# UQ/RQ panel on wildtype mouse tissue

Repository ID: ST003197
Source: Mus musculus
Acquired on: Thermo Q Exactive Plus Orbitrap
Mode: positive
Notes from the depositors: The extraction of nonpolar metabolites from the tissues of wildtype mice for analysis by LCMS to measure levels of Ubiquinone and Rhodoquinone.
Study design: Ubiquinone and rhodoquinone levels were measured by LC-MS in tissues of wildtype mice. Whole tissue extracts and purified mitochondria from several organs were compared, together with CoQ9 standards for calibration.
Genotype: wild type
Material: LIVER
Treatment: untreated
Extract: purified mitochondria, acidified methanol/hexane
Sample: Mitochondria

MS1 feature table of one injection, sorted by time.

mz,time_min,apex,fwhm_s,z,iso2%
997.380,9.73,5.7e4,1,-,-
619.130,9.73,4.1e4,3,-,-
628.522,9.73,3.1e4,1,-,-
743.445,9.73,7.8e4,2,1,-
907.924,9.73,7.8e4,2,-,-
916.936,9.73,7.1e4,1,-,-
837.604,9.73,6.8e4,1,-,-
993.500,9.73,6.1e4,2,-,-
943.897,9.73,5.8e4,1,-,-
663.335,9.73,4.5e4,1,-,-
603.123,9.73,4.3e4,1,-,-
610.120,9.73,3.9e4,1,-,-
632.771,9.73,3.7e4,1,-,-
771.435,9.73,3.6e4,1,-,-
983.370,9.73,8.7e4,2,1,87
817.001,9.73,8.6e4,2,-,-
698.433,9.73,8.2e4,3,-,-
961.869,9.73,8.2e4,1,-,-
988.357,9.73,7.6e4,1,1,-
913.919,9.73,7.5e4,2,2,-
898.923,9.73,6.7e4,2,-,-
939.918,9.73,6.1e4,2,-,-
786.989,9.73,6.1e4,3,-,-
619.307,9.73,5.4e4,6,-,-
609.139,9.73,4.3e4,1,-,-
931.414,9.73,8.5e4,1,-,-
831.963,9.73,6.7e4,2,-,-
971.883,9.73,6.4e4,2,-,-
916.924,9.73,5.9e4,1,-,-
778.009,9.73,5.2e4,1,-,-
730.559,9.73,4.0e4,3,-,-
608.627,9.73,3.8e4,2,-,-
778.398,9.74,8.0e4,3,-,-
860.960,9.74,7.9e4,4,-,-
942.395,9.74,7.6e4,2,-,-
976.381,9.74,7.6e4,2,-,-
903.921,9.74,7.4e4,2,-,-
889.913,9.74,7.4e4,2,-,-
856.951,9.74,7.2e4,3,-,-
975.379,9.74,6.7e4,2,-,-
